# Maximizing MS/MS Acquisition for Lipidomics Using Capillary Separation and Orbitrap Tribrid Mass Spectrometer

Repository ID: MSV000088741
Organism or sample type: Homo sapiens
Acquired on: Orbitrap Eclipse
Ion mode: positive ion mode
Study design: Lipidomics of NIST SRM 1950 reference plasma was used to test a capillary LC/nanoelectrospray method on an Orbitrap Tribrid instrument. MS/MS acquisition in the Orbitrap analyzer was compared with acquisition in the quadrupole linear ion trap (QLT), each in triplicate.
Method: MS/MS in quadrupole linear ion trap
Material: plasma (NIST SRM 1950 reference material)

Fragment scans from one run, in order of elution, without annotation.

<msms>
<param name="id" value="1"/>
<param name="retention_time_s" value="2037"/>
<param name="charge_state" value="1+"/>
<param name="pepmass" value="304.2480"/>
<mz>54.9700 69.0031 98.9990 111.1200 113.1440 117.1390 199.1510 215.1760 258.1390 286.1930</mz>
<intensity>6 50 9 100 11 6 7 4 5 5</intensity>
</msms>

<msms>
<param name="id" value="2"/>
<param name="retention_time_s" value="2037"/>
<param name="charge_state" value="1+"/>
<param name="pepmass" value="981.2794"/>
<mz>148.9610 167.0341 221.0720 225.0580 238.9150 284.9950 299.0740 300.0681 355.0720 356.0040 358.8830 360.0180 415.0500 430.0031</mz>
<intensity>25 18 26 36 18 20 100 45 52 39 80 32 32 23</intensity>
</msms>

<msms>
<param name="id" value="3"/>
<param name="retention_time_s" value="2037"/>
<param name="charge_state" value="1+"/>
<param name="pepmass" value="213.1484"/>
<mz>54.9180 57.0051 69.0361 70.9700 81.0650 83.0970 95.0400 97.0000 99.0090 107.1010 111.0141 141.0070 157.0000 171.0480</mz>
<intensity>48 77 100 26 33 29 26 30 46 32 36 28 40 36</intensity>
</msms>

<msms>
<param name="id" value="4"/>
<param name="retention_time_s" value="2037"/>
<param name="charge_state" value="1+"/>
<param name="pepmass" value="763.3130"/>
<mz>184.0220 185.0430 185.9650 286.2770 746.2330</mz>
<intensity>100 34 15 22 6</intensity>
</msms>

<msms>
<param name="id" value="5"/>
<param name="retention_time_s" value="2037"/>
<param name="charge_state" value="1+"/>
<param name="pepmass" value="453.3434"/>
<mz>57.0260 95.0780 100.0350 111.1011 149.0031 154.9480 186.8820 209.0991 210.2420 227.0980 336.0691 371.2641 383.8051 435.1830</mz>
<intensity>22 22 30 19 19 13 14 33 60 11 14 12 10 100</intensity>
</msms>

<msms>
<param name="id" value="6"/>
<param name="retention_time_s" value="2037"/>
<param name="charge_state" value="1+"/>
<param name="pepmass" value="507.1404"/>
<mz>85.9191 104.1010 123.0780 124.1570 353.8640 354.2971 360.1510 367.7020 381.9500 411.2060 412.3000 423.8770 465.7760 490.4670</mz>
<intensity>8 23 100 17 20 8 7 7 52 9 7 40 11 8</intensity>
</msms>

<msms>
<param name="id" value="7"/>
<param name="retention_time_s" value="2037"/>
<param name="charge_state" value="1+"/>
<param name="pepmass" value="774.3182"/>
<mz>146.9380 184.0220 315.2161 384.7100 426.8181 468.8380 510.8880 514.9260 542.8961 578.9940 593.5660 605.9370 716.0101 717.5021</mz>
<intensity>46 53 45 69 64 68 100 58 72 56 97 48 46 86</intensity>
</msms>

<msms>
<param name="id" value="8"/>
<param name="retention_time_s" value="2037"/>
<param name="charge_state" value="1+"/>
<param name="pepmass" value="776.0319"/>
<mz>184.0880 315.3910 316.1750 384.7531 426.7710 468.8481 483.7740 510.9060 514.8171 542.8750 579.1370 592.0040 634.7400 716.0170</mz>
<intensity>37 60 67 55 55 74 34 100 65 79 33 32 44 66</intensity>
</msms>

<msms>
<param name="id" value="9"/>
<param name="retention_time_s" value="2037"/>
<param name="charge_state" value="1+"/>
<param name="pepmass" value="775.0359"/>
<mz>184.1621 314.2990 315.2870 425.7491 467.8781 509.8940 542.0811 577.8990</mz>
<intensity>12 50 100 6 5 7 5 7</intensity>
</msms>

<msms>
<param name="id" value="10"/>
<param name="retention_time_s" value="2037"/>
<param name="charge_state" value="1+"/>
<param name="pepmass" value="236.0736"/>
<mz>55.9980 56.9280 57.9200 76.8890 95.0551 102.0850 104.0520 105.0510 133.1001 135.0620 141.0011 179.0830 180.1400 219.0011</mz>
<intensity>11 35 10 8 45 5 19 8 6 5 43 11 40 100</intensity>
</msms>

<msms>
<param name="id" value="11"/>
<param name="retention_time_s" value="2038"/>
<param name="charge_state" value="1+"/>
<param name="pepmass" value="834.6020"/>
<mz>86.1080 146.9660 184.0650 185.0560 652.6290 776.6160</mz>
<intensity>10 5 100 12 57 34</intensity>
</msms>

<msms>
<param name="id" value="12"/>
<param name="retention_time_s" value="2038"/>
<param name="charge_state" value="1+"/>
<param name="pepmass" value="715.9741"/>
<mz>385.7680 426.8460 427.4620 427.8990 442.8260 469.7220 484.7120 511.8740 512.1910 544.0080 565.8610 579.8540 592.9050 606.9641</mz>
<intensity>75 65 45 94 66 75 81 78 38 49 63 89 55 100</intensity>
</msms>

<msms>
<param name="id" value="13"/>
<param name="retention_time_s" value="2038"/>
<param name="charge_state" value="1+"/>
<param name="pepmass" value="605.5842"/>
<mz>95.0530 97.0780 108.9641 123.1180 264.1691 265.2070 284.2600 299.3430 300.3200 340.3331 346.2890 347.3701 571.5671 588.6481</mz>
<intensity>17 15 13 12 13 42 11 66 75 33 44 86 100 26</intensity>
</msms>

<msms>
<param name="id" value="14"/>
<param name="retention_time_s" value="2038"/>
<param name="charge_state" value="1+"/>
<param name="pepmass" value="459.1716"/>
<mz>72.9951 149.0420 149.9520 159.0060 166.9950 220.9860 222.0510 224.9400 225.9220 239.0910 240.0311 298.8740 300.0660 383.3290</mz>
<intensity>14 32 16 60 27 21 32 42 17 39 25 15 40 100</intensity>
</msms>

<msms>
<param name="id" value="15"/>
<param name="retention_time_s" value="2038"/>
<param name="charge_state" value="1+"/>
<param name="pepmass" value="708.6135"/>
<mz>125.1091 184.0330 185.1211 185.9880 237.2861 407.0920 409.3530 411.2770 435.2590 437.3820 521.3240 549.3270 549.6281 648.4200</mz>
<intensity>13 59 18 13 18 14 100 26 24 37 18 47 54 15</intensity>
</msms>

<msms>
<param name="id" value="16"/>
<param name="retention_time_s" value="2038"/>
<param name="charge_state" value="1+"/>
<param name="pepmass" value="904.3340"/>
<mz>164.9520 184.0230 184.9990 223.0571 224.0011 224.8570 225.2210 299.0670 305.6651 306.0480 620.2640 628.5450 820.5990 846.7291</mz>
<intensity>13 59 15 100 16 15 17 13 14 18 13 33 16 18</intensity>
</msms>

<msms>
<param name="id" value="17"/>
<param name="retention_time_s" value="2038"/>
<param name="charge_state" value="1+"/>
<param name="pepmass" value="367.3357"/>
<mz>56.9650 58.9740 69.0480 71.0920 83.0940 97.0851 109.0400 111.0540 197.0110 349.2050</mz>
<intensity>14 11 5 5 6 5 5 5 100 8</intensity>
</msms>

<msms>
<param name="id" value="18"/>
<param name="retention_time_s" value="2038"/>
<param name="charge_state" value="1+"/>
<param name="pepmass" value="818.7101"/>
<mz>86.0700 184.1431 184.9880 186.0020 635.5701 759.6010</mz>
<intensity>5 100 19 7 8 11</intensity>
</msms>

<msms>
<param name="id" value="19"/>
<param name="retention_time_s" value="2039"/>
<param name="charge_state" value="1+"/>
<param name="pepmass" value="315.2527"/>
<mz>54.9220 56.9740 71.0890 91.0220 92.0451 97.0940 111.0740 121.1141 139.1080 149.0150 185.1131 203.0410 226.0421 227.0550</mz>
<intensity>27 40 29 45 29 18 18 59 100 51 24 95 37 17</intensity>
</msms>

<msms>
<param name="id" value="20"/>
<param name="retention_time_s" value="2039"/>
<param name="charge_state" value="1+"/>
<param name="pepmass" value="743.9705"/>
<mz>184.0220 399.8620 412.6780 427.9130 454.8350 469.8380 483.8740 496.8240 511.0240 511.7970 525.7900 538.9360 578.8060 620.8450</mz>
<intensity>41 12 36 16 21 32 17 53 13 77 13 100 14 72</intensity>
</msms>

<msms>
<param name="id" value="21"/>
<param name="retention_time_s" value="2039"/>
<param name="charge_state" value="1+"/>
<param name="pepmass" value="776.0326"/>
<mz>358.7390 386.7280 428.7560 443.7520 470.8680 485.6880 512.8610 516.6541 517.0400 539.8440 544.9301 580.9250 608.0560 718.0391</mz>
<intensity>23 38 100 35 43 27 99 26 40 26 57 71 42 72</intensity>
</msms>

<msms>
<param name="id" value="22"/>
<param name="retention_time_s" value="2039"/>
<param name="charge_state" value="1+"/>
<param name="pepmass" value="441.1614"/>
<mz>95.0801 99.0680 158.9890 181.0100 203.1750 265.2350 352.1761 357.0291 381.2151</mz>
<intensity>6 100 11 6 4 9 38 7 9</intensity>
</msms>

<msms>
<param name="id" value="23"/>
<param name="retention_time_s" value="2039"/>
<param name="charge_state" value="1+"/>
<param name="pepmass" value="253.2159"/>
<mz>56.9921 69.0110 81.0020 83.0210 97.0461 98.9400 109.1080 123.1031 140.9960 151.0570 155.0560 179.1760 197.0571 234.9771</mz>
<intensity>78 43 45 28 30 90 32 35 62 27 26 61 100 23</intensity>
</msms>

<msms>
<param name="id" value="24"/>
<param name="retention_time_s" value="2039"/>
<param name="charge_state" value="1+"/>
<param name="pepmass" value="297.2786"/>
<mz>55.0051 56.9870 69.0101 71.0281 72.9621 81.0521 91.0510 97.0520 225.0741 226.0240 226.9900 228.9330 279.1740 281.0700</mz>
<intensity>29 33 20 18 24 24 31 21 29 15 100 15 18 17</intensity>
</msms>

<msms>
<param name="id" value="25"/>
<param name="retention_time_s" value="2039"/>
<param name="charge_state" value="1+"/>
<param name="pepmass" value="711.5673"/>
<mz>343.1180 570.5870 599.5131 655.7361</mz>
<intensity>5 100 8 6</intensity>
</msms>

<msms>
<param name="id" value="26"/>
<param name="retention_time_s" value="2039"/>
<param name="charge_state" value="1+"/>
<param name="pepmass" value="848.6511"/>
<mz>149.0500 167.0170 184.1040 221.0560 222.0741 225.0531 226.0870 227.0990 239.0700 240.0090 241.0160 295.0920 299.0771 300.1331</mz>
<intensity>33 27 36 58 23 82 28 36 100 31 28 41 54 23</intensity>
</msms>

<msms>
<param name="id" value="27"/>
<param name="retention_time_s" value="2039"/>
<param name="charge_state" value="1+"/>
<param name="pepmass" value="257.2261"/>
<mz>57.0020 69.0170 71.0450 80.9251 94.9930 108.0730 109.0330 133.1721 154.9710 159.0770 183.2100 187.1940 201.0311 215.2301</mz>
<intensity>100 31 47 40 42 46 32 33 37 33 33 31 30 31</intensity>
</msms>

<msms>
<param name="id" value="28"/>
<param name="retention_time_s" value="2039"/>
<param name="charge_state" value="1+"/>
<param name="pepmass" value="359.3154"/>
<mz>56.9341 66.9361 71.0371 80.9450 83.0210 85.0470 91.0401 95.1061 97.0900 98.9591 100.0350 123.0970 177.0331 270.0681</mz>
<intensity>6 4 10 8 6 8 6 11 7 100 36 5 6 16</intensity>
</msms>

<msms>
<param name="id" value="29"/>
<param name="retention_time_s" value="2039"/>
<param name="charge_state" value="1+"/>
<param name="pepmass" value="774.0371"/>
<mz>149.0421 166.9890 184.0520 221.1090 221.9991 225.0580 225.8070 239.0421 239.9880 295.0930 296.1360 298.9820 299.9430 370.1180</mz>
<intensity>26 17 100 35 25 43 20 67 39 43 15 46 23 17</intensity>
</msms>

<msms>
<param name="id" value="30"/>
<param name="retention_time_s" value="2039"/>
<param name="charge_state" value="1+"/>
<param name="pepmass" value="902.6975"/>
<mz>86.0960 146.9421 184.1140 305.9960 627.5460 721.6061 845.6470</mz>
<intensity>7 4 100 10 14 14 30</intensity>
</msms>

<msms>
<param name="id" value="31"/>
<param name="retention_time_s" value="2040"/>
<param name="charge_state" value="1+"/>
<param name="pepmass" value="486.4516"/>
<mz>59.9530 88.0560 95.0191 101.9880 114.1331 130.8850 287.1880 294.8700 358.3611 398.9590 402.6910 415.1461 426.2730 430.4211</mz>
<intensity>100 13 7 8 9 7 7 10 9 13 9 12 8 10</intensity>
</msms>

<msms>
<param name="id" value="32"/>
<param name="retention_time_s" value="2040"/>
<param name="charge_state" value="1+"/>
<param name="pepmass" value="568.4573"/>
<mz>86.0720 104.0870 109.0730 123.1290 183.8560 184.2200 241.0820 368.4070 394.4850 461.3070 509.4050 515.4230 550.4410</mz>
<intensity>6 8 5 21 7 6 5 100 7 5 6 7 10</intensity>
</msms>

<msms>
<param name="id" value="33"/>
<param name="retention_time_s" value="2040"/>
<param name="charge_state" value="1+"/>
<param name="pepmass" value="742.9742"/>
<mz>86.0160 184.0241 412.1210 453.7290 468.8650 495.7961 509.7770 510.6780 511.0390 537.8920 576.9581 619.1091 619.4951 619.9350</mz>
<intensity>8 100 14 19 10 21 6 15 24 28 9 6 11 39</intensity>
</msms>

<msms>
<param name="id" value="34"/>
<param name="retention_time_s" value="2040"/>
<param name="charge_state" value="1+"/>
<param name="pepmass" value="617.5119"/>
<mz>262.0721 384.7151 385.6960 400.0860 427.7000 428.0500 469.4960 469.9690 483.8710 484.7201 511.9410 526.7930 553.8580 599.4230</mz>
<intensity>15 19 100 14 37 24 16 42 18 15 36 14 21 24</intensity>
</msms>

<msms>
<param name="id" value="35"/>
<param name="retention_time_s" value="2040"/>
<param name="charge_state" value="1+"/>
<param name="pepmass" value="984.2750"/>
<mz>149.0410 221.0820 238.9651 240.0630 299.0450 300.0070 301.0440 355.0800 356.1430 357.0910 359.0520 359.9540 361.0520 431.1220</mz>
<intensity>40 39 58 37 90 50 100 57 56 62 89 48 86 41</intensity>
</msms>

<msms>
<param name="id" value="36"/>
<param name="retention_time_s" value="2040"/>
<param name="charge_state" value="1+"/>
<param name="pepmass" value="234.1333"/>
<mz>44.9271 54.9460 56.9351 58.9491 83.0740 110.9961 129.0621 147.0380 155.0580 173.1330 178.0040 199.1580 205.9951 217.1390</mz>
<intensity>21 19 12 9 12 65 11 8 71 100 7 12 10 95</intensity>
</msms>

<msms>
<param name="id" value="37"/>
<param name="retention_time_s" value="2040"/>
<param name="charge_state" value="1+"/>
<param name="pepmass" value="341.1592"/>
<mz>54.9391 56.9911 72.9940 81.0350 83.0840 85.0690 91.0741 99.0340 269.1471 280.9960 285.2550 323.2510 324.6870 325.0770</mz>
<intensity>16 24 85 11 8 9 97 100 6 5 5 5 7 25</intensity>
</msms>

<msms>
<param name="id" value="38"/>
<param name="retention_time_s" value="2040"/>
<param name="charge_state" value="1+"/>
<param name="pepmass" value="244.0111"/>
<mz>54.8980 69.0140 72.9970 83.0981 84.9770 111.9110 114.0110 153.0220 159.9690 163.1351 188.0770 198.2121 216.1850 226.2080</mz>
<intensity>94 7 15 100 6 6 6 6 19 6 8 6 8 7</intensity>
</msms>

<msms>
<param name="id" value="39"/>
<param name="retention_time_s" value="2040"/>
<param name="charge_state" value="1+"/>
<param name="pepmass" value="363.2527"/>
<mz>56.9671 71.0201 81.0130 95.1221 102.0521 123.0220 148.9310 184.0560 194.9370 202.1421 250.8651 251.2010 306.8511 345.1950</mz>
<intensity>70 6 9 7 7 7 100 6 6 10 14 17 8 9</intensity>
</msms>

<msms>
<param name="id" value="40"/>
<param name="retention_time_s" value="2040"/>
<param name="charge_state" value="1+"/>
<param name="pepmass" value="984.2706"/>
<mz>167.0650 239.1580 239.9530 287.0261 299.0800 300.1801 300.9921 302.1000 357.0020 358.0921 359.8970 360.8621 361.9130 430.0780</mz>
<intensity>46 31 35 34 64 52 100 38 86 39 70 75 58 35</intensity>
</msms>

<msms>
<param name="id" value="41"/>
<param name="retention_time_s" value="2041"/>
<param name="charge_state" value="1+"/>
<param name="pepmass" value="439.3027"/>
<mz>57.0620 327.0291 379.3260 383.1761</mz>
<intensity>8 91 11 100</intensity>
</msms>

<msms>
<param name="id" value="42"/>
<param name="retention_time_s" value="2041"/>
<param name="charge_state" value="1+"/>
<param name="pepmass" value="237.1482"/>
<mz>57.0750 58.9351 93.0240 95.0691 104.9980 107.0511 109.1220 121.1240 135.1450 149.0300 161.1150 179.0711 219.0220 220.0170</mz>
<intensity>50 67 43 63 41 39 46 41 63 51 67 43 52 100</intensity>
</msms>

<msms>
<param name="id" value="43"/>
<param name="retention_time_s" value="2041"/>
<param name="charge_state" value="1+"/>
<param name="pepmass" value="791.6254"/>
<mz>184.0400 185.1080 186.0701 314.3700 608.5490 732.5660 774.3231</mz>
<intensity>36 10 6 100 4 6 22</intensity>
</msms>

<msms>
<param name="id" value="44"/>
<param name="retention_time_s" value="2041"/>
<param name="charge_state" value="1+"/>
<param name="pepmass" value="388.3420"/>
<mz>56.9650 74.0551 90.9560 101.0910 111.0780 129.0490 146.9970 167.1240 225.0461 227.0130 241.0761 242.0291 284.8800 355.0861</mz>
<intensity>10 5 5 20 52 100 46 5 7 7 8 4 5 9</intensity>
</msms>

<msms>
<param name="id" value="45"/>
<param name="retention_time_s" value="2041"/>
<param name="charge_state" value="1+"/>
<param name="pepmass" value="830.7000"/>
<mz>86.0020 184.1120 185.0571 648.5231 772.6600</mz>
<intensity>4 100 12 9 5</intensity>
</msms>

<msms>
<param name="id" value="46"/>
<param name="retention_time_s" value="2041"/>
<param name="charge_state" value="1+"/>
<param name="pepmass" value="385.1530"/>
<mz>73.0471 148.8450 150.9850 166.9181 221.1810 223.2151 224.9910 225.9790 227.0490 239.1320 241.1310 299.0010 300.9580 358.9861</mz>
<intensity>23 29 19 21 19 17 63 20 100 26 35 20 31 18</intensity>
</msms>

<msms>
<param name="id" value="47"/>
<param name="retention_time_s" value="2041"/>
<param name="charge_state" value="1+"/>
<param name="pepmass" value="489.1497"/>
<mz>73.1080 105.0900 119.0310 120.1631 121.1330 123.1190 137.0861 358.8900 377.3550 393.2650 400.9710 411.0730 418.8791 419.3331</mz>
<intensity>9 100 19 9 10 67 14 11 19 13 15 70 47 14</intensity>
</msms>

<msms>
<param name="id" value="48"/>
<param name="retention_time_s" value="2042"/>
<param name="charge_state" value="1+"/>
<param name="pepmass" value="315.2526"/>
<mz>54.9090 56.9630 70.9830 81.0020 121.1470 122.1110 123.0970 139.1081 140.0420 186.1620 203.1271 204.1660 216.1280 257.1171</mz>
<intensity>44 65 38 46 44 53 45 74 72 38 74 39 100 35</intensity>
</msms>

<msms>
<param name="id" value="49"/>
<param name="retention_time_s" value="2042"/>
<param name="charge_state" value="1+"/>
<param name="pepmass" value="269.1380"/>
<mz>54.9781 57.0401 58.9120 69.0700 71.0300 83.1010 88.0940 97.0070 99.0280 100.0350 109.0700 158.1150 195.9940 228.2541</mz>
<intensity>40 42 8 13 17 13 15 7 100 51 8 32 8 9</intensity>
</msms>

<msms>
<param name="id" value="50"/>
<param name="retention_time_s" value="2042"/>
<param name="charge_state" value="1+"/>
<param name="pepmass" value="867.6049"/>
<mz>86.0820 146.9520 183.9861 449.4771 531.1960 577.5660 587.3110 599.5001 643.4260 699.4370 723.5600 755.5760 782.6321 811.4351</mz>
<intensity>11 16 29 9 12 14 29 50 78 100 54 71 70 11</intensity>
</msms>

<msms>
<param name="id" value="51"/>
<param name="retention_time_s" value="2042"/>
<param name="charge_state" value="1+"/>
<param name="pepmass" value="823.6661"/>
<mz>86.0321 146.9480 184.0381 185.1200 640.6600 764.6661</mz>
<intensity>12 6 100 11 72 55</intensity>
</msms>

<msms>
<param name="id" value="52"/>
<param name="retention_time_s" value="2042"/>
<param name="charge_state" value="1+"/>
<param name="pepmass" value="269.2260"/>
<mz>54.9751 56.9630 69.0390 81.0570 83.0380 95.0560 97.1261 99.0790 107.1200 109.0770 111.0540 123.0500 125.0830 209.0721</mz>
<intensity>29 20 13 9 11 8 7 100 5 6 5 6 5 5</intensity>
</msms>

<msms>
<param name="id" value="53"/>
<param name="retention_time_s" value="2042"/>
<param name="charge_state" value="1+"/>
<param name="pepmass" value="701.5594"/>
<mz>184.0170 185.0540 226.0690 239.1981 339.2000 578.6810 684.5420</mz>
<intensity>100 14 5 8 8 5 5</intensity>
</msms>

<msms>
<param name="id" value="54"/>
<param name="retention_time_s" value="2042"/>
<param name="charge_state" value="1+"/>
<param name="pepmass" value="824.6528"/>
<mz>86.0121 184.1340 185.0630 642.6091 766.6470</mz>
<intensity>7 100 13 9 12</intensity>
</msms>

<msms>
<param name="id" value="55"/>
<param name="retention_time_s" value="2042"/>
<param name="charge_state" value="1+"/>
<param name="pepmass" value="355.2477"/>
<mz>56.9570 72.9990 74.0160 83.0431 84.9771 91.0041 91.9051 249.1070 250.1850 267.9920 270.0860 284.9710 286.0390 338.2350</mz>
<intensity>31 73 29 14 11 64 14 12 16 17 17 28 100 14</intensity>
</msms>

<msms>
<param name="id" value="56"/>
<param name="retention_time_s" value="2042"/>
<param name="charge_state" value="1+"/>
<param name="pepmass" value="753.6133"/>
<mz>86.0760 184.0040 185.0520 186.0220 570.5781</mz>
<intensity>4 100 27 12 6</intensity>
</msms>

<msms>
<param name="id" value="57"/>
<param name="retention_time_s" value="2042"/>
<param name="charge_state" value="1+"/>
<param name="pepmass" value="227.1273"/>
<mz>54.9781 57.0141 69.0160 72.9850 83.1031 95.0400 100.0660 107.0710 209.1330</mz>
<intensity>100 6 6 19 58 5 8 5 8</intensity>
</msms>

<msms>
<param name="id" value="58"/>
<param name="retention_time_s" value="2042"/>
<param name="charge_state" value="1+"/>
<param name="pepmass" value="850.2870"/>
<mz>149.0461 184.0361 221.0600 223.0941 225.0441 226.0121 227.0031 239.0620 240.0960 240.9980 295.1300 297.0430 299.0010 301.0031</mz>
<intensity>36 87 69 59 95 36 65 100 41 81 37 39 54 51</intensity>
</msms>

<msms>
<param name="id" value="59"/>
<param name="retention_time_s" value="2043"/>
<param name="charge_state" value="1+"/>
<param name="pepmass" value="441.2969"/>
<mz>71.0581 81.0661 83.0431 95.0830 99.1070 135.0410 153.0550 159.0011 199.1670 265.1660 314.9420 352.0880 381.3191 385.0360</mz>
<intensity>7 6 6 7 100 5 5 12 5 7 6 39 15 8</intensity>
</msms>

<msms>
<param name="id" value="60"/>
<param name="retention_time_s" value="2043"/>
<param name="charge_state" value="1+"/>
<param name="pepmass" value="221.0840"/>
<mz>44.9340 73.0340 75.0551 91.0571 93.0050 109.0031 121.1141 148.9901 177.1410 209.0251</mz>
<intensity>5 17 7 16 12 5 9 100 8 8</intensity>
</msms>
